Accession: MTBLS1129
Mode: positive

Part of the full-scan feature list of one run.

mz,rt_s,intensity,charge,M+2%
753.591,156,3.5e3,-,-
993.500,156,3.4e3,-,-
389.232,156,3.4e3,-,-
993.699,156,3.4e3,-,-
443.527,156,3.3e3,-,-
749.392,156,3.3e3,-,-
777.058,156,3.3e3,-,-
671.780,157,1.2e4,2,-
828.091,157,9.9e3,2,-
516.289,157,8.7e3,2,-
461.173,157,5.5e3,3,-
811.418,157,4.0e3,-,-
690.750,157,3.9e3,2,-
442.271,157,3.6e3,-,-
745.417,157,1.8e4,1,-
399.523,157,8.8e3,3,-
663.789,157,5.2e3,2,-
261.795,157,4.3e3,-,-
573.817,157,4.1e3,-,-
670.923,157,3.9e3,-,-
431.259,157,3.7e3,-,-
384.202,157,3.4e3,-,-
373.216,157,7.2e3,2,-
409.215,157,5.9e3,2,-
661.770,157,3.5e3,2,-
279.092,158,8.2e3,-,-
442.587,158,4.6e3,-,-
520.506,158,4.5e3,-,-
457.049,158,3.7e3,-,-
177.137,158,3.4e3,-,-
456.851,158,5.5e3,-,-
456.646,158,3.8e3,-,-
520.305,158,3.5e3,-,-
320.125,158,1.1e4,1,-
285.203,158,5.1e3,-,-
343.233,158,4.4e3,-,-
435.661,158,3.8e3,-,-
733.845,158,3.3e3,-,-
507.937,159,9.0e3,3,-
507.771,159,5.7e3,3,-
609.320,159,5.6e3,-,-
609.523,159,5.1e3,-,-
609.722,159,3.9e3,-,-
609.118,159,3.4e3,-,-
366.901,159,1.0e4,3,-
190.089,159,6.4e3,-,-
495.262,159,4.1e3,-,-
549.847,159,4.0e3,2,-
391.949,159,3.5e3,-,-
371.227,160,1.3e4,1,-
272.936,160,6.4e3,-,-
458.255,160,4.5e3,2,-
257.975,160,4.4e3,-,-
362.240,160,4.2e3,-,-
360.212,160,3.4e3,-,-
466.299,160,3.2e3,-,-
658.358,160,1.0e4,3,-
593.908,160,5.2e3,-,-
602.815,160,4.1e3,2,-
126.995,160,3.9e3,-,-
494.021,160,1.9e4,2,-
494.269,160,1.8e4,2,-
167.549,160,4.5e3,-,-
638.298,160,4.1e3,3,-
218.974,160,3.8e3,-,-
503.506,160,3.5e3,-,-
585.600,160,3.5e3,-,-
377.145,161,4.6e3,-,-
436.491,161,4.1e3,-,-
272.186,161,1.1e4,-,-
605.310,161,9.2e3,2,-
452.720,161,6.8e3,-,-
409.217,161,5.0e3,-,-
477.614,161,5.0e3,3,-
616.298,161,4.6e3,2,-
627.291,161,4.6e3,2,-
433.253,161,4.0e3,-,-
336.193,161,3.7e3,-,-
328.160,161,1.4e4,2,-
543.616,161,1.3e4,3,-
215.125,161,7.4e3,-,-
450.505,161,5.5e3,-,-
465.253,161,4.6e3,-,-
639.332,161,4.2e3,-,-
464.573,161,4.0e3,-,-
557.284,161,3.7e3,-,-
306.144,161,3.5e3,-,-
417.450,161,3.3e3,2,-
215.128,162,6.5e3,-,-
450.498,162,5.0e3,-,-
512.609,162,4.3e3,3,-
557.085,162,4.1e3,-,-
556.885,162,3.7e3,-,-
519.275,162,3.6e3,3,-
777.883,162,1.4e4,2,-
147.091,162,1.1e4,1,-
948.459,162,1.0e4,-,-
948.211,162,8.9e3,2,-
777.633,162,8.1e3,2,-
126.990,162,3.9e3,-,-
541.282,162,3.6e3,2,-
758.968,162,2.1e4,-,-
506.625,162,2.0e4,3,-
758.775,162,1.8e4,-,-
759.169,162,1.7e4,-,-
758.573,162,9.0e3,1,-
413.238,162,7.4e3,2,-
437.867,162,7.0e3,3,-
393.759,162,6.8e3,2,-
759.934,162,5.8e3,2,-
550.647,162,5.5e3,3,-
770.420,162,5.1e3,2,-
413.487,162,4.8e3,-,-
766.564,162,4.6e3,-,-
330.206,162,4.5e3,-,-
766.360,162,4.3e3,-,-
766.758,162,4.2e3,-,-
279.096,163,7.2e3,-,-
257.979,163,4.4e3,-,-
318.203,163,4.2e3,-,-
947.955,163,3.8e3,-,-
486.583,163,1.1e4,3,-
346.200,163,5.7e3,-,-
584.096,163,4.0e3,-,-
594.806,163,3.3e3,2,-
516.308,163,2.1e4,2,-
583.699,163,1.0e4,-,-
583.898,163,8.1e3,-,-
486.418,163,6.6e3,3,-
583.499,163,6.2e3,-,-
640.325,163,6.2e3,2,-
729.370,163,4.3e3,-,-
357.191,163,3.9e3,3,-
457.265,163,3.5e3,-,-
578.803,164,1.4e4,2,-
506.270,164,1.1e4,2,-
517.259,164,7.4e3,2,-
403.208,164,6.7e3,-,-
457.785,164,6.4e3,2,-
526.768,164,4.0e3,-,-
535.276,164,3.7e3,-,-
525.247,164,3.4e3,2,-
737.389,164,1.4e4,2,-
504.581,164,9.1e3,3,-
320.721,164,7.5e3,2,-
215.093,164,4.9e3,-,-
619.301,164,4.8e3,3,-
378.689,164,3.9e3,-,-
549.284,164,3.3e3,-,-
530.308,164,6.0e3,2,-
378.940,164,4.0e3,-,-
450.278,164,3.8e3,-,-
378.163,164,3.4e3,-,-
637.308,164,3.4e3,-,-
478.490,165,8.3e3,-,-
498.936,165,5.8e3,3,-
353.872,165,5.2e3,3,-
478.734,165,4.8e3,-,-
557.264,165,4.6e3,1,-
860.985,165,4.1e3,-,-
413.884,165,4.1e3,-,-
575.334,165,3.8e3,-,-
431.752,165,3.7e3,-,-
500.308,165,3.6e3,-,-
431.248,165,1.6e4,-,-
574.323,165,1.6e4,3,-
430.996,165,1.5e4,2,-
538.532,165,7.8e3,2,-
484.254,165,5.9e3,3,-
600.870,165,5.6e3,-,-
539.289,165,3.7e3,-,-
218.974,165,3.5e3,-,-
278.116,165,1.4e4,-,-
300.198,165,1.0e4,2,-
694.860,165,3.5e3,-,-
688.358,165,3.3e3,-,-
453.206,165,3.2e3,-,-
343.537,166,2.1e4,3,-
263.138,166,1.4e4,-,-
514.804,166,9.3e3,2,-
415.253,166,8.7e3,-,-
538.780,166,8.0e3,-,-
724.009,166,4.2e3,3,-
525.669,166,1.4e4,-,-
761.777,166,1.3e4,-,-
761.973,166,1.1e4,-,-
526.270,166,9.6e3,-,-
657.076,166,9.1e3,2,-
951.966,166,7.0e3,-,-
762.177,166,6.8e3,-,-
951.716,166,6.2e3,2,-
579.838,166,5.5e3,2,-
688.773,166,5.4e3,-,-
762.373,166,5.0e3,-,-
596.648,166,3.8e3,3,-
532.863,166,3.6e3,-,-
731.344,166,3.6e3,3,-
717.019,166,3.5e3,-,-
533.255,166,3.4e3,-,-
525.868,166,1.8e4,-,-
